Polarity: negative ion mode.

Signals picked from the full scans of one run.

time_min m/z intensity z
0.77 158.971 5.3e2 1
0.77 114.984 9.3e1 -
0.83 132.024 1.9e2 -
0.83 333.050 1.7e2 -
0.85 245.034 2.8e2 -
0.85 146.039 8.8e1 -
0.85 102.053 5.4e1 -
0.85 128.029 5.3e1 -
0.87 565.032 5.0e2 1
0.88 549.041 4.7e1 -
0.90 243.891 3.6e2 -
0.90 257.886 1.3e2 -
0.90 199.895 1.0e2 -
0.90 606.056 9.0e1 -
0.90 535.026 4.7e1 -
0.90 207.871 4.2e1 -
0.92 197.898 2.8e2 -
0.92 404.094 2.5e2 -
0.92 245.889 1.6e2 -
0.95 602.993 2.8e2 1
0.95 372.029 2.6e2 -
0.95 600.996 1.8e2 -
0.95 528.029 1.3e2 -
0.95 436.365 1.2e2 -
0.97 133.007 5.2e2 -
0.97 114.998 3.4e2 -
0.97 216.897 2.6e2 -
0.97 214.897 2.0e2 -
0.97 210.898 1.7e2 -
0.97 215.898 1.3e2 -
0.97 392.905 6.4e1 -
0.97 258.888 6.4e1 -
0.97 799.931 6.2e1 -
0.97 251.924 5.6e1 -
0.99 213.897 1.7e2 -
0.99 196.965 1.2e2 -
0.99 394.904 9.6e1 -
0.99 216.972 7.7e1 -
0.99 302.943 5.1e1 -
0.99 346.927 4.7e1 -
0.99 629.969 4.1e1 -
0.99 300.936 4.0e1 -
0.99 491.817 3.9e1 -
1.00 100.963 2.4e2 -
1.00 260.888 9.1e1 -
1.02 212.897 1.1e2 -
1.04 362.874 6.5e1 -
1.04 449.828 5.4e1 -
1.04 396.774 4.4e1 -
1.05 444.825 4.2e1 -
1.05 315.942 3.7e1 -
1.07 402.774 1.8e2 -
1.07 403.774 1.4e2 -
1.07 406.773 1.1e2 -
1.07 218.900 1.1e2 -
1.07 401.774 9.7e1 -
1.07 408.773 7.0e1 -
1.07 489.812 5.1e1 -
1.07 146.895 4.6e1 -
1.07 753.847 4.0e1 -
1.07 344.921 3.6e1 -
1.09 398.775 9.5e1 -
1.09 450.823 8.4e1 -
1.09 408.780 7.6e1 -
1.09 397.776 6.2e1 -
1.09 380.862 5.6e1 -
1.09 448.829 5.3e1 -
1.09 617.968 4.7e1 -
1.09 815.906 4.7e1 -
1.09 494.818 4.1e1 -
1.11 322.947 1.5e2 -
1.11 399.775 7.8e1 -
1.11 324.943 6.7e1 -
1.11 378.860 6.1e1 -
1.11 911.031 5.0e1 -
1.11 375.858 3.8e1 -
1.11 817.904 3.7e1 -
1.11 1065.014 3.6e1 -
1.12 625.966 2.9e2 1
1.12 404.773 1.5e2 -
1.12 405.775 9.8e1 -
1.12 262.925 9.2e1 -
1.12 378.868 7.5e1 -
1.12 629.956 5.8e1 -
1.14 400.774 1.5e2 -
1.14 439.033 1.2e2 -
1.14 372.033 1.0e2 -
1.14 248.935 6.2e1 -
1.14 440.025 6.1e1 -
1.14 751.843 4.4e1 -
1.14 1063.002 3.9e1 -
1.14 463.916 3.7e1 -
1.16 563.904 5.3e1 -
1.16 560.904 3.8e1 -
1.17 491.950 5.6e1 -
1.28 422.010 1.9e3 -
1.28 424.015 4.7e2 -
1.28 423.020 3.9e2 -
1.33 390.043 4.3e2 1
1.34 248.930 4.9e1 -
1.34 246.928 4.1e1 -
1.36 308.778 4.8e1 -
1.38 300.778 4.0e1 -
1.41 272.083 5.7e1 -
1.45 540.039 4.7e2 -
1.45 306.068 2.4e2 -
1.45 361.987 1.1e2 -
1.45 433.948 9.3e1 -
1.45 431.943 4.7e1 -
1.45 254.068 3.7e1 -
1.46 799.027 1.6e2 -
1.48 436.535 1.6e3 -
1.48 562.912 2.2e2 -
1.50 438.030 2.4e3 -
1.50 436.677 1.6e3 -
1.50 436.358 1.1e3 -
1.50 928.987 9.1e2 1
1.50 1366.026 8.1e2 -
1.50 372.030 7.4e2 1
1.50 439.040 5.4e2 -
1.50 563.908 4.5e2 1
1.50 1369.027 3.5e2 -
1.50 560.906 2.8e2 -
1.50 911.021 2.8e2 -
1.50 557.910 2.5e2 -
1.50 559.908 1.9e2 -
1.50 493.944 1.8e2 1
1.50 895.048 1.6e2 -
1.50 438.375 1.4e2 -
1.50 913.019 1.1e2 -
1.50 1074.865 9.6e1 -
1.50 874.071 9.0e1 -
1.50 421.009 8.7e1 -
1.50 495.951 7.0e1 -
1.50 534.949 6.2e1 -
1.50 643.867 5.9e1 -
1.50 531.944 5.0e1 -
1.50 627.840 4.6e1 -
1.50 636.830 4.3e1 -
1.50 501.965 3.6e1 -
1.51 491.950 3.4e2 -
1.51 537.952 1.3e2 -
1.51 639.861 1.3e2 -
1.51 641.869 1.0e2 -
1.51 438.538 9.6e1 -
1.51 122.965 9.3e1 -
1.53 310.775 3.6e1 -
1.56 607.950 1.1e2 -
1.58 300.779 4.2e1 -
1.60 574.862 1.4e2 -
1.60 159.888 1.2e2 -
1.60 161.888 1.1e2 -
1.60 240.868 7.2e1 -
1.60 316.804 7.0e1 -
1.60 530.805 6.0e1 -
1.60 440.799 3.9e1 -
1.60 456.858 3.7e1 -
1.62 515.934 3.6e2 1
1.62 690.869 3.4e2 1
1.62 571.852 1.4e2 -
1.62 258.886 1.3e2 -
1.62 257.887 1.2e2 -
1.62 572.859 9.4e1 -
1.62 158.887 9.0e1 -
1.62 417.935 8.4e1 -
1.62 306.773 6.6e1 -
1.62 602.743 5.1e1 -
1.63 402.933 6.9e2 1
1.63 286.926 3.1e2 -
1.63 114.998 2.7e2 1
1.63 260.885 1.8e2 -
1.63 160.887 1.6e2 -
1.63 254.888 1.2e2 -
1.63 164.888 1.2e2 -
1.63 154.959 1.0e2 -
1.63 400.933 9.8e1 -
1.63 259.887 9.2e1 -
1.63 198.947 9.0e1 -
1.63 432.813 8.8e1 -
1.63 170.914 7.7e1 -
1.63 256.888 7.0e1 -
1.63 688.869 6.9e1 -
1.63 250.935 6.5e1 -
1.63 306.777 6.4e1 -
1.63 244.934 6.4e1 -
1.63 246.932 6.2e1 -
1.63 308.775 5.8e1 -
1.63 458.848 5.7e1 -
1.63 720.747 5.6e1 -
1.63 307.776 5.5e1 -
1.63 388.986 4.9e1 -
1.63 303.779 4.5e1 -
1.63 239.873 4.4e1 -
1.63 400.778 4.2e1 -
1.63 231.008 3.9e1 -
1.63 862.791 3.9e1 -
1.65 162.887 2.1e2 -
1.65 242.937 1.6e2 -
1.65 288.923 1.5e2 -
1.65 284.926 1.1e2 -
1.65 445.931 9.3e1 -
1.65 262.891 8.4e1 -
1.65 304.777 8.2e1 -
1.65 310.791 7.3e1 -
1.65 248.933 7.2e1 -
1.65 305.777 6.7e1 -
1.65 406.934 6.4e1 -
1.65 718.738 5.5e1 -
1.65 620.864 5.5e1 -
1.65 196.947 4.6e1 -
1.65 442.798 4.2e1 -
1.65 325.928 3.9e1 -
1.65 313.810 3.8e1 -
1.67 434.817 6.0e1 -
1.67 313.805 4.0e1 -
1.67 312.801 4.0e1 -
1.68 156.889 1.1e2 -
1.68 414.859 5.7e1 -
1.68 315.808 5.1e1 -
1.68 428.815 4.7e1 -
1.80 436.027 3.1e2 -
1.85 667.051 1.3e2 -
1.85 246.931 6.1e1 -
1.87 611.129 3.5e2 -
1.87 513.131 5.1e1 -
1.89 248.934 4.3e1 -
1.94 645.161 4.3e1 -
1.96 450.041 1.8e3 1
1.96 164.887 1.0e2 -
1.96 300.777 4.4e1 -
1.97 386.046 9.5e1 -
1.97 544.962 5.8e1 -
1.97 575.921 4.2e1 -
2.02 305.776 5.9e1 -
2.07 304.777 7.2e1 -
2.18 300.782 4.5e1 -
2.19 305.774 5.8e1 -
2.23 298.788 3.9e1 -
2.26 250.934 4.5e1 -
2.28 536.102 1.2e2 -
2.30 308.775 5.7e1 -
2.35 302.779 6.5e1 -
2.36 464.057 9.9e2 -
2.40 306.776 6.9e1 -
2.40 362.718 4.1e1 -
2.45 304.774 7.2e1 -
2.48 310.776 3.9e1 -
2.50 308.776 6.0e1 -
2.55 477.013 5.4e1 -
2.65 304.777 7.9e1 -
2.65 306.773 6.5e1 -
2.67 301.778 4.4e1 -
2.69 306.779 6.5e1 -
2.72 146.893 4.0e1 -
2.77 303.778 4.9e1 -
2.77 362.717 3.7e1 -
2.79 250.935 4.4e1 -
2.81 478.071 1.8e3 -
2.81 305.774 6.1e1 -
2.81 436.029 4.9e1 -
2.99 306.775 7.1e1 -
3.04 303.777 4.2e1 -
3.08 421.045 2.1e3 -
3.08 422.037 2.0e3 -
3.08 475.953 4.6e2 -
3.08 436.030 4.4e2 1
3.08 477.953 2.5e2 -
3.08 623.869 1.8e2 -
3.08 514.959 1.6e2 -
3.08 420.779 6.8e1 -
3.13 302.778 7.6e1 -
3.18 307.775 5.1e1 -
3.26 302.782 6.3e1 -
3.26 306.772 6.0e1 -
3.32 248.928 3.6e1 -
3.33 144.893 4.1e1 -
3.35 493.092 2.9e3 -
3.35 494.094 2.7e3 1
3.35 448.047 2.7e3 -
3.35 492.778 6.9e2 -
3.35 450.042 5.7e2 -
3.35 479.033 2.8e2 -
3.35 571.925 2.3e2 -
3.35 573.924 2.1e2 -
3.35 616.973 2.0e2 -
3.35 615.973 1.3e2 -
3.35 503.974 8.0e1 -
3.37 451.044 3.1e2 -
3.37 650.882 1.2e2 -
3.37 652.879 9.0e1 -
3.37 672.897 6.0e1 -
3.52 755.184 1.1e3 1
3.54 308.775 6.1e1 -
3.55 609.131 1.9e2 -
3.59 305.775 5.8e1 -
3.60 302.777 8.1e1 -
3.60 304.778 8.1e1 -
3.60 306.775 7.5e1 -
3.60 301.779 4.1e1 -
3.62 250.935 3.8e1 -
3.66 299.783 3.7e1 -
3.71 739.189 1.9e4 1
3.71 841.113 1.3e3 -
3.71 883.079 6.3e2 1
3.71 882.082 6.0e2 -
3.71 879.080 3.9e2 -
3.71 867.072 3.1e2 -
3.71 797.108 2.8e2 1
3.71 844.113 2.4e2 1
3.71 864.071 2.4e2 -
3.71 1006.956 9.2e1 -
3.71 968.993 7.4e1 -
3.76 434.047 1.3e3 -
3.76 450.042 3.8e2 -
3.77 1342.306 3.6e1 -
3.79 385.100 1.1e3 -
3.79 205.042 3.4e2 -
3.79 533.024 3.2e2 -
3.79 526.024 1.1e2 -
3.79 528.985 1.1e2 -
3.79 300.774 3.7e1 -
3.81 364.713 3.6e1 -
3.86 549.073 2.0e2 -
3.86 232.066 9.8e1 -
3.89 477.047 1.1e3 -
3.89 481.044 1.8e2 -
3.89 308.771 5.1e1 -
3.91 389.114 6.4e1 -
3.93 385.101 2.1e2 -
3.93 223.055 7.4e1 -
3.93 303.774 4.3e1 -
3.95 609.127 2.5e3 1
3.95 711.054 3.8e2 1
3.95 755.015 1.2e2 -
3.95 812.966 1.0e2 -
3.95 753.019 7.9e1 -
3.98 307.775 5.0e1 -
4.05 308.776 5.8e1 -
4.06 304.775 7.4e1 -
4.12 1341.307 5.6e2 1
4.12 648.145 3.0e2 2
4.12 1359.313 1.4e2 1
4.12 676.109 7.4e1 1
4.12 676.600 4.5e1 2
4.12 1398.228 3.8e1 -
4.13 657.152 6.1e1 -
4.15 563.084 6.0e2 -
4.15 209.038 2.9e2 -
4.15 133.008 1.4e2 -
4.15 325.050 3.6e1 -
4.17 248.933 4.3e1 -
4.18 240.861 3.7e1 -
4.22 858.902 6.1e1 -
4.23 593.132 2.2e4 -
4.23 594.145 4.3e3 1
4.23 1187.282 1.7e3 -
4.23 695.060 9.3e2 1
4.23 739.025 7.9e2 1
4.23 737.024 6.2e2 1
4.23 741.047 6.1e2 -
4.23 736.028 5.3e2 -
4.23 402.078 4.9e2 -
4.23 733.023 4.3e2 -
4.23 649.058 2.8e2 -
4.23 796.980 2.1e2 -
4.23 693.058 1.6e2 -
4.23 688.052 1.5e2 1
4.23 864.903 1.3e2 -
4.23 699.047 1.1e2 -
4.23 692.053 1.0e2 -
4.23 862.903 9.2e1 -
4.23 838.954 8.6e1 -
4.23 866.904 7.8e1 -
4.23 1313.164 7.4e1 -
4.23 642.053 7.2e1 -
4.23 841.955 6.9e1 -
4.23 799.979 6.8e1 -
4.23 685.037 4.7e1 -
4.23 609.124 4.3e1 -
4.23 942.866 4.0e1 -
4.25 837.942 6.2e1 -
4.27 721.015 7.2e1 -
4.29 1360.317 7.2e1 -
4.30 306.779 5.4e1 -
4.34 146.891 3.8e1 -
4.34 563.119 3.7e1 -
4.35 304.776 7.2e1 -
4.39 305.778 5.6e1 -
4.40 307.772 4.9e1 -
4.40 303.778 4.1e1 -
4.42 306.776 6.7e1 -
4.42 144.892 3.9e1 -
4.47 480.047 2.6e3 1
4.49 477.048 1.2e3 1
4.49 446.033 4.0e2 -
4.51 302.779 6.8e1 -
4.51 1180.271 4.3e1 -
4.57 679.064 1.2e3 -
4.57 723.031 1.1e3 1
4.57 725.052 8.6e2 -
